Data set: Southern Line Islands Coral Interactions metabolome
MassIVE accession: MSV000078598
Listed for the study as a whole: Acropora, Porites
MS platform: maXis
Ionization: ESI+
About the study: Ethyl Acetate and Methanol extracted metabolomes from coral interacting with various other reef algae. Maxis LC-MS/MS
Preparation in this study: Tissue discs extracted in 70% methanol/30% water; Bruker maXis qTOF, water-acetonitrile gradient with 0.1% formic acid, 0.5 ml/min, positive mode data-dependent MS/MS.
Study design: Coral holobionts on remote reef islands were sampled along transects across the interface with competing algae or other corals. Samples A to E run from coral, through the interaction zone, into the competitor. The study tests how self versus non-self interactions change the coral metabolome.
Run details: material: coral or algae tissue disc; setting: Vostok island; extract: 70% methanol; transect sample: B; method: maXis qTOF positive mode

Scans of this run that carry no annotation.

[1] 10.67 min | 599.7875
Peak m/z	I
599.7864	100
227.0479	39
597.7667	25
135.0566	16
597.6469	16
477.5207	12
558.7874	12
492.7610	11
539.6985	11
493.7569	11
58.9310	11
296.3503	11
417.3828	11
189.1633	10
319.3276	10
46.9090	10
148.1467	10
597.1418	10
134.1421	10
167.1315	10
207.1879	9
275.2220	9
417.4723	9
159.0260	9
251.2558	9
305.3090	9
596.7434	9
209.1608	9
535.5327	9
592.7868	9
596.6193	9
98.1346	9
108.0136	9
219.1867	9
333.3523	9
363.3330	9

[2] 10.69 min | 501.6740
Peak m/z	I
159.0275	100
227.0397	57
498.7686	53
499.6530	47
499.5746	29
499.5074	24
157.0802	20
388.4034	19
403.4066	19
153.1067	18
389.1844	18
150.1655	18
371.3203	18
435.1740	18
441.5041	18
125.0848	17
195.1518	17
228.0446	17
296.1476	17
191.1424	16
233.1254	16
261.2563	16
391.4613	16
485.4225	16
397.3433	16
443.4049	16
97.0996	15
282.1765	15
392.3992	15
151.0889	15
191.1132	15
237.2371	15
333.3003	15
465.4591	15
472.4722	15

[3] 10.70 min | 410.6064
Peak m/z	I
227.0388	100
375.4080	98
371.3081	97
179.2109	93
269.3361	92
123.1247	88
137.1131	86
297.2069	86
105.1079	85
275.2415	85
179.1736	80
109.1413	76
255.2183	73
408.3950	73
155.0734	71
391.3550	71
170.1671	69
209.1642	69
217.1848	68
109.1059	66
281.2911	66
373.4398	64
46.0191	63
173.1347	63
352.3559	63
253.1999	61
354.3764	59
147.1755	58
273.2507	58
102.0730	56
301.2871	56
365.3679	56
408.3413	56
309.2439	54
343.3499	53
133.1538	51

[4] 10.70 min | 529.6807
Peak m/z	I
527.6604	100
527.6236	59
512.6824	51
515.6110	45
323.3105	42
137.1547	36
461.5407	35
527.4820	34
172.1827	34
228.0507	34
263.2686	33
385.4083	33
159.0278	32
259.2759	32
527.5406	32
165.1492	31
373.3668	31
321.3593	30
327.2773	30
153.1141	29
195.1740	29
245.1660	29
401.4525	29
457.4421	29
165.1134	29
305.2978	29
405.3784	29
417.9092	29

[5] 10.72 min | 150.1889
Peak m/z	I
135.1524	100
119.1089	47
106.1010	43
134.1451	39
121.1181	28
136.1487	28
120.1248	26
133.1251	23
124.1221	23
135.1333	22
133.1668	21
91.0839	19
132.1127	18
123.1086	18
71.9544	17
105.0950	17
107.1063	15
103.0887	13

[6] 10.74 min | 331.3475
Peak m/z	I
196.0054	100
225.2446	81
329.3253	81
158.1542	71
125.0713	66
151.1643	66
179.1409	64
77.0793	61
175.1776	61
131.0125	56
317.2062	54
175.0960	53
248.2251	51
275.2462	49
261.1721	44
264.8549	41
197.1580	36
288.8876	34

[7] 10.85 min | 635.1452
Peak m/z	I
227.0465	100
159.0318	18
631.8397	12
363.0818	10
229.0675	9
159.0504	8
633.5887	8
387.4788	8
191.2321	8
632.7431	8
183.2036	7
535.5685	7
280.2927	7
499.1284	7
394.3975	7
464.4052	7
364.0756	7
241.0739	7
447.4941	7
632.7935	7
373.3517	6
392.8179	6
631.8002	6
91.0149	6
111.1208	6
137.1147	6
293.1707	6
353.0587	6
506.4521	6
292.3567	6
355.0475	6
361.2365	6
531.6297	6
557.0899	6
223.1875	6
292.3125	6

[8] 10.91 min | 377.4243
Peak m/z	I
377.4230	100
375.3990	68
320.3228	45
318.3309	40
319.3616	37
265.2867	36
223.2188	32
248.2722	32
267.2205	32
191.1456	31
319.3226	31
321.3317	31
194.1736	30
235.2239	30
277.2881	30
313.2973	30
289.3065	29
317.2664	29
334.3489	28
123.0947	27
237.2124	27
139.9768	26
167.8115	26
306.3394	25
317.3416	24
335.3542	24
348.3708	24
360.4250	24
108.0074	23
208.2292	23
266.2615	23
291.3483	23
317.3018	23
252.2349	22
291.3177	21
251.1959	20

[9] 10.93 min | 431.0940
Peak m/z	I
227.0512	100
159.0331	72
429.5202	27
263.2749	12
429.4861	11
131.1330	10
349.4013	9
173.1772	9
151.1378	9
229.1060	9
393.7047	9
331.3787	8
113.1440	8
175.2237	8
215.2402	8
185.1246	8
265.2617	8
373.3195	8
191.1115	8
276.1836	8
235.2324	8
365.2753	8
175.1868	8
330.3577	7
165.1611	7
347.3357	7
361.3182	7
373.3782	7
222.0745	7
227.1368	7
263.2071	7
385.3215	7

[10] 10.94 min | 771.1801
Peak m/z	I
227.0547	100
363.0945	72
431.1095	41
494.7927	21
295.0730	18
768.0191	15
261.2779	15
768.9832	14
381.3299	13
769.0868	13
495.8002	12
713.3941	12
389.3479	11
262.2762	11
769.0789	10
339.3422	10
380.3006	10
499.1058	10
336.3165	9
349.3705	9
364.0985	9
265.1920	9
562.6340	9
147.0718	9
235.2031	9
275.2005	9
531.6879	9
703.7156	9
712.3967	9
767.9738	9
433.4442	8
283.2127	8
307.2934	8
355.2325	8
371.3367	8
427.2461	8

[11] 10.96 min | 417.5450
Peak m/z	I
361.3960	100
293.2686	85
398.4697	83
359.4198	74
166.1568	65
223.2667	65
319.3761	64
123.1395	63
133.0479	61
278.3497	61
360.4022	61
379.3812	61
315.3006	60
112.0962	58
261.2664	58
287.3210	57
415.4017	57
305.3543	54
345.3157	53
357.3967	53
212.1974	51
331.3788	51
362.4077	51
371.4180	51
372.4292	51
415.4817	51
301.3453	50
159.1130	49
196.0417	49
356.3476	49
375.3752	49
195.0981	47
388.8610	47
389.4539	47
277.2317	44

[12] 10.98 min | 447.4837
Peak m/z	I
447.4783	100
445.4629	20
445.5097	16
445.4193	13
179.0591	10
235.1871	8
175.1107	8
165.1519	8
275.2339	8
375.3770	8
385.4356	7
343.3531	7
122.1462	7
193.1671	7
309.2943	7
319.3208	7
277.2817	7
342.3506	7
142.1155	7
221.2059	7
159.0277	7
223.2146	7
347.3926	7
396.2847	7
255.2584	6
317.3250	6
320.3639	6
399.4086	6
277.2552	6
313.2393	6
319.2781	6
444.5169	6
190.1936	6
268.1994	6
387.3793	6
191.1804	6

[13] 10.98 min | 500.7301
Peak m/z	I
500.7257	100
227.0432	52
497.7840	39
159.0278	37
498.7865	19
160.0394	10
422.0458	8
443.4767	8
235.2270	8
218.2054	8
354.6684	7
280.3294	7
317.2789	7
73.0490	7
154.8337	7
445.5373	7
299.0425	6
429.4466	6
163.1328	6
238.2454	6
413.4172	6
264.2955	6
467.5106	6
473.1569	6
499.1092	6
289.2881	6
440.5045	6
161.0295	6
383.3282	6

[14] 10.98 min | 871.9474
Peak m/z	I
494.7698	100
871.9406	69
495.7762	43
227.0445	32
508.7876	29
567.1115	28
259.2683	23
486.7576	22
337.3273	21
461.4405	20
309.3027	19
311.1748	19
477.4617	19
480.7511	19
735.8659	19
159.0282	19
490.5593	19
502.6731	19
504.7682	19
572.7996	19
671.7806	19
106.9956	18
481.5064	18
528.5788	18
715.0736	18
869.0346	18
509.7884	17
535.1431	17
563.2595	17
597.2798	17
704.1791	17
383.3127	17
448.0869	17
533.5511	17
869.8951	17
320.1394	16

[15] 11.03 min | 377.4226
Peak m/z	I
377.4255	100
159.0287	79
375.3988	65
223.1827	62
343.2907	49
139.1755	48
317.3407	48
108.0120	47
163.1337	47
320.3429	47
235.2234	44
193.1603	43
319.3148	41
123.1613	40
160.0267	40
276.2359	40
277.2657	40
133.0358	39
224.2217	39
249.2400	39
177.1271	38
205.1612	38
98.1331	37
165.1560	37
222.2084	37
317.3144	36
357.3426	36
265.2483	35
318.2870	35
229.9476	33
265.2775	33
320.3144	33
260.2378	32
203.1874	30
261.2502	30
196.0780	30

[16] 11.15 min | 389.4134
Peak m/z	I
389.4100	100
387.3929	20
277.2522	12
332.3338	9
123.1302	9
323.3528	8
288.9262	8
207.1874	8
370.3571	7
151.1318	7
155.0625	7
217.1223	7
316.3542	7
213.1344	7
287.3247	7
178.1669	7
182.1127	7
184.9684	7
189.0570	7
279.2776	7
331.4010	7
332.3918	7
373.3855	7
263.2613	7
341.3432	7
275.2374	7
387.4347	7
122.0129	6
139.0389	6
179.0595	6
291.2416	6
303.3491	6
314.3289	6
219.1802	6
279.2310	6
93.1021	6

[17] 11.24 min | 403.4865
Peak m/z	I
403.4851	100
401.4348	78
401.4758	60
120.1336	55
229.2072	47
237.2216	47
345.3848	43
139.1656	42
331.3493	42
124.1038	41
165.8960	41
191.1896	40
385.4024	39
388.3858	39
265.2848	38
287.2450	38
311.2502	38
313.3220	38
386.9397	38
179.0583	37
209.2098	37
336.3902	37
175.1406	37
214.1008	37
277.2567	37
347.4280	37
349.3411	37
275.2749	36
287.2686	36
107.1321	35
401.2712	35
320.0912	34
103.0553	33
264.2483	33
355.3641	33
203.1507	32

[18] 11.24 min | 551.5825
Peak m/z	I
551.5829	100
548.7971	50
123.0925	49
137.1185	47
549.5800	46
506.7833	45
432.4514	43
205.1643	40
351.3568	40
548.5806	37
307.3650	37
345.3155	37
487.5793	37
549.9601	37
123.1300	36
195.1373	35
315.2982	35
518.7883	35
201.0257	35
239.2185	35
365.4152	34
402.4044	33
171.1673	32
319.3367	32
349.2593	32
122.1579	31
353.2771	31
179.1995	30
359.4092	30
309.2483	29

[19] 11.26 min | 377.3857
Peak m/z	I
377.3907	100
261.2542	87
375.4040	81
209.2012	56
230.2863	51
248.1984	50
127.0907	50
209.1580	50
317.2947	50
107.1321	48
121.1129	48
113.0673	46
357.3819	46
161.1238	45
318.3842	45
359.4019	45
163.1373	44
208.2148	44
232.1871	44
165.1739	43
197.8857	43
207.2257	43
199.0494	41
108.0095	40
321.3312	40
233.2499	38
272.0381	38
275.2759	38
348.3857	38
363.3406	38
250.2945	37
287.3462	37
291.3415	37
309.2973	37
183.7929	36
305.2812	36

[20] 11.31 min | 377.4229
Peak m/z	I
163.1447	100
218.2242	81
263.2823	72
319.3154	72
375.3413	63
139.1421	61
243.1506	61
279.3154	61
244.2692	59
361.3590	57
375.4000	57
241.1434	55
169.1343	54
108.0095	51
303.2362	51
316.2851	50
317.3337	50
185.9092	49
293.2881	49
341.3000	49
157.1490	47
193.1598	47
242.2854	47
313.2657	46
319.3599	46
330.2741	46
221.1656	42
237.2063	42
315.3159	41
335.3542	39
159.0336	38
106.0799	36
233.2073	36
261.2703	36
320.3620	36

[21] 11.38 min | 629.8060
Peak m/z	I
629.8098	100
627.7913	51
627.8154	46
227.0475	36
627.7426	27
627.6273	22
583.8154	22
557.0582	21
333.3444	19
570.7371	19
413.4229	19
427.2774	18
320.3683	18
137.1523	17
124.1004	17
258.2537	17
598.6462	17
205.1690	16
529.6973	16
347.3195	16
253.2751	16
272.2704	16
303.3185	16
335.3206	16
380.3969	16
543.7495	16
263.2363	15
319.3288	15
319.3644	15
417.4516	15
561.6529	15
157.1903	15
356.2420	15
489.5570	15
531.6135	15
337.3393	14

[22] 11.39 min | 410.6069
Peak m/z	I
163.1476	100
343.2732	88
317.2758	79
166.1589	76
221.2501	76
223.2502	74
237.2062	74
371.3203	74
221.1850	72
183.1176	71
215.2193	71
229.0632	68
323.2421	66
345.3003	65
181.2263	63
223.1845	63
336.8638	63
239.2603	62
71.8791	60
141.1815	60
153.1561	60
255.1694	60
289.2681	60
167.1585	59
275.2444	59
395.3551	59
123.1304	57
251.2230	57
109.1469	56
137.1545	56
153.1117	56
238.2147	56
346.3219	56
348.2471	56
392.3647	56
97.8614	54

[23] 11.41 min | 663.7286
Peak m/z	I
663.7338	100
607.6543	49
661.7725	36
227.0442	33
660.8630	30
551.5673	29
649.7982	29
457.0613	27
243.0330	25
660.6813	24
227.9019	24
371.1669	23
244.2741	23
437.4751	23
363.0437	22
381.1305	22
439.3743	22
595.7512	22
490.5346	21
157.0105	20
279.2243	20
431.0996	20
203.2572	20
503.3000	20
660.6456	20
505.5486	20
625.6912	20
193.0202	19
377.3975	19
401.3699	19
551.6025	19
579.5341	19
596.7586	19
387.3694	19
427.3221	19
461.1556	19

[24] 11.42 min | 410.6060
Peak m/z	I
233.2216	100
189.1758	83
351.3640	83
124.1013	78
154.1125	78
199.1657	76
142.9957	72
123.1364	71
253.2973	71
318.3133	71
391.4058	71
121.1149	69
273.2570	69
323.2939	67
358.3317	67
293.2060	66
257.1866	64
372.3358	64
394.3372	60
408.4300	59
349.3587	57
371.3762	57
251.2834	55
158.0540	53
181.1614	53
343.3814	53
369.3115	53
295.2786	52

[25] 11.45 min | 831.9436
Peak m/z	I
522.8255	100
523.8340	90
227.0501	90
173.1552	53
762.9288	41
489.0977	40
829.9801	38
494.7886	36
508.8592	36
465.4203	34
167.2111	32
829.9194	32
237.2194	31
178.2069	31
508.8050	31
292.8538	30
166.1831	29
347.2748	29
161.1842	29
215.2121	29
125.0739	28
237.2532	27
493.4241	27
607.6683	27
830.0449	27
157.1612	26
423.0678	26
228.0542	26
424.3249	26
431.0991	26
623.7001	26
501.6855	25
536.8047	25
740.0173	25
169.1212	25
307.2828	25

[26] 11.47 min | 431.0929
Peak m/z	I
159.0350	100
227.0557	53
429.4756	35
226.2532	25
171.1635	23
319.3348	22
373.3993	20
264.3168	20
365.3723	20
375.4243	18
235.2086	17
91.0273	17
159.0669	17
231.9535	17
259.2444	16
334.3582	16
185.1220	16
208.1937	16
215.1180	16
321.3085	16
339.3449	16
390.4041	16
213.1519	16
223.2036	16
263.3275	16
273.3109	16
345.4284	16
113.1140	15
183.1395	15
361.2935	15
415.4644	15
219.1982	15
305.3486	15
342.3804	15
414.2614	15
275.2888	15

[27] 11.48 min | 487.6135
Peak m/z	I
485.5840	100
159.0356	77
217.0178	71
149.1304	65
485.5003	62
244.9978	59
219.1657	51
334.3363	50
223.1962	47
227.0605	47
385.4486	46
278.2693	45
400.4578	45
299.2816	44
319.3315	44
345.4294	44
161.2059	42
333.0637	42
138.1186	41
235.2317	41
236.2477	41
319.3807	41
351.2920	41
473.5371	41
420.4383	40
237.2287	39
285.2153	39

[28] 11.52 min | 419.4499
Peak m/z	I
417.4648	100
293.2575	89
277.2556	65
417.3542	65
193.1552	62
403.3729	53
255.2335	51
109.1421	47
417.4136	46
149.1831	44
361.3647	44
401.4475	43
97.1064	42
155.1716	42
237.2087	42
349.3245	42
159.0226	40
195.1729	39
219.2301	39
261.3241	38
330.3448	38
171.1334	37
235.2172	37
331.3876	37
366.3118	37
127.0889	37
163.1769	37
207.2104	37
223.1855	37
361.4157	37
261.2822	36
363.3936	36
255.2939	35
331.3513	35
364.3335	35
373.4550	35

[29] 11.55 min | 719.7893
Peak m/z	I
227.0348	100
243.0180	85
573.7325	71
363.0551	67
312.0447	66
522.7980	65
182.1593	61
717.7596	57
717.6894	55
267.9488	54
717.7790	54
183.1304	52
402.4161	52
717.8229	52
381.2910	51
716.8015	51
347.2654	49
610.1109	49
156.1711	49
185.1872	48
716.8371	48
261.7940	46
540.9925	46
123.1604	45
137.1083	44
243.1128	44
252.2215	44
337.3483	44
485.5160	44
557.7451	44
657.8644	44
367.3473	43
414.3137	43
448.4715	43
333.2916	42
411.9631	42

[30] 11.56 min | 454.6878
Peak m/z	I
436.6620	100
195.2294	44
149.1839	39
221.2367	39
226.2445	39
116.1090	38
279.3013	37
311.3192	36
320.2573	35
143.1608	34
238.1513	34
207.1824	33
223.2099	33
318.3509	33
189.2355	33
319.3496	33
328.2283	33
72.9845	31
273.2766	31
341.2943	31
437.4810	31
107.1252	29
337.2544	29

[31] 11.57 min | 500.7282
Peak m/z	I
159.0255	100
227.0383	68
457.4634	17
182.1565	14
403.3886	14
141.9037	12
193.1243	12
239.2245	12
199.2267	11
431.3701	11
179.1734	10
233.2011	10
257.1742	10
381.1409	10
413.4003	10
483.5206	10
207.2168	10
460.5333	10
219.1839	10
498.9964	10
291.3415	9
385.8926	9
367.0396	9
228.0384	9
235.2160	9
316.2555	9
259.2500	9
291.2658	9
433.4438	9
457.5396	9
485.5097	9
291.3130	8

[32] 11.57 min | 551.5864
Peak m/z	I
548.7973	100
534.7730	90
464.6935	76
253.2479	71
423.3504	70
355.3622	69
548.6494	69
507.7663	64
548.7913	63
132.1587	60
549.7352	60
193.1922	58
549.5800	58
352.3107	57
165.1516	55
133.0848	54
281.2140	54
477.5038	54
483.7351	54
153.1361	53
209.0229	53
450.8964	52
492.7459	52
518.5389	52
237.1816	51
548.5361	51
483.5310	49

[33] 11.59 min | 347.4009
Peak m/z	I
164.1506	100
175.1549	87
279.2481	82
289.3466	80
345.3421	79
151.1767	77
273.2765	75
328.3594	71
287.2376	69
210.2058	64
274.2909	62
230.1915	61
163.1448	59
331.3419	56
219.1884	54
259.2688	48
93.8966	46
153.1656	44
178.1709	44
291.2848	38
167.9028	36
275.9516	16
308.1113	10
126.0465	8
258.1770	8
341.8553	8

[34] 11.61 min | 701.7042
Peak m/z	I
227.0554	100
363.0921	20
295.0701	15
431.1081	12
685.7342	9
699.7952	8
228.0565	8
699.9308	8
699.8784	8
159.0349	7
663.6616	7
153.1979	7
386.4657	7
253.1828	6
686.7536	6
499.1316	6
277.2610	6
487.6582	6
571.7777	6
348.4181	5
349.4294	5
181.1624	5
256.1930	5
699.1542	5
104.1413	5
429.3463	5
377.4344	5
609.8943	5
434.4220	5
483.1718	5
191.1532	5
421.9952	5
522.4884	5
499.6031	5
516.2414	5
525.5864	5

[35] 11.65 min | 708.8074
Peak m/z	I
663.7534	100
607.6714	88
551.5752	85
608.6725	56
664.7619	44
665.7660	37
495.4904	37
227.0535	36
53.9269	32
219.1922	28
253.2604	28
303.2271	25
706.8472	24
637.7678	23
523.4570	22
552.5811	22
690.7733	22
227.0953	22
521.6367	22
279.2496	21
305.3033	21
373.1714	21
526.0924	21
705.7796	21
285.0472	21
209.1747	20
311.0620	20
519.5748	20
555.5724	20
585.7020	20
259.1322	19
301.2718	19
438.0599	19
524.5184	19
666.7769	19
669.7371	19

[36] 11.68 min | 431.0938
Peak m/z	I
159.0333	100
429.4666	26
227.0499	24
263.2401	16
335.3606	15
348.7008	12
103.9981	12
137.1529	12
159.1815	12
375.2784	12
91.0129	11
301.3107	11
161.8394	11
228.0573	11
293.2752	10
307.2934	10
373.4399	10
207.2227	10
243.1672	10
257.2302	10
389.4083	10
429.4214	10
169.1187	10
189.1887	10
261.1494	10
319.3285	10
287.2131	9
429.5223	9
290.2131	9
351.3710	9
429.3215	9
150.1567	9
298.7731	9
317.3433	9
169.1575	8
207.1797	8

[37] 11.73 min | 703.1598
Peak m/z	I
431.0960	100
227.0451	56
363.0779	48
499.1131	35
567.1431	18
432.1042	14
700.2657	13
391.7839	13
700.8862	12
214.2356	11
522.8207	10
300.8020	10
700.8035	10
295.0615	10
361.8638	10
663.0242	10
408.4297	10
700.6846	10
291.3324	9
434.1077	9
454.6866	9
541.5814	9
565.5562	9
333.1356	9
357.3719	9
513.2648	9
333.3064	8
311.3005	8
334.7105	8
437.3402	8
629.8682	8
484.5030	8
430.9532	8
431.1682	8
448.4239	8
523.8163	8

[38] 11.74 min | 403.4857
Peak m/z	I
401.4029	100
345.3452	99
165.1514	73
181.1559	71
331.3622	69
256.2826	68
290.2665	68
401.4189	65
378.4293	64
261.2294	57
293.2687	57
401.4370	57
132.1559	56
347.3771	56
387.3680	56
153.1161	53
242.2553	53
317.2995	53
401.4844	53
95.1218	52
147.1411	52
205.1737	51
221.2612	51
277.2146	51
223.1810	49
287.2495	49
400.7705	49
137.1493	48
319.3593	48
335.2898	47
227.0424	45
303.3170	45
307.3237	45
335.3263	45
249.2416	44
275.3354	44

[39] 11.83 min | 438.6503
Peak m/z	I
379.3700	100
436.4562	73
135.1329	64
436.9465	63
200.1096	62
271.2774	62
97.1060	61
309.2623	59
117.1374	58
237.2063	58
160.1324	56
371.3172	56
121.1371	54
323.2507	54
133.1320	53
293.9601	53
353.4156	53
49.0417	51
172.1819	51
227.0394	51
301.2983	51
321.2640	51
436.5356	51
220.1928	49
195.1734	48
221.2100	48
252.2666	48
277.2899	48
281.2549	48
351.3299	48
139.1257	47
208.2321	47
379.4014	47
324.3826	46
369.3525	46

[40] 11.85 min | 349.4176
Peak m/z	I
179.2119	100
293.3324	88
124.1298	71
125.0786	65
159.1434	63
123.1320	62
291.2791	61
204.2209	57
347.3063	54
111.8973	51
186.1989	51
153.1124	49
211.2204	49
105.1160	48
261.2659	48
145.1643	46
347.3969	45
261.2273	44
314.3044	43
133.1556	39
273.2596	39
347.3454	38
180.0043	37
279.2709	37
347.3853	37
293.2527	36
151.9815	35
235.1924	32
67.9656	31
207.1440	31
121.1059	24
278.2607	18
289.2613	15
295.2673	15
215.1175	14
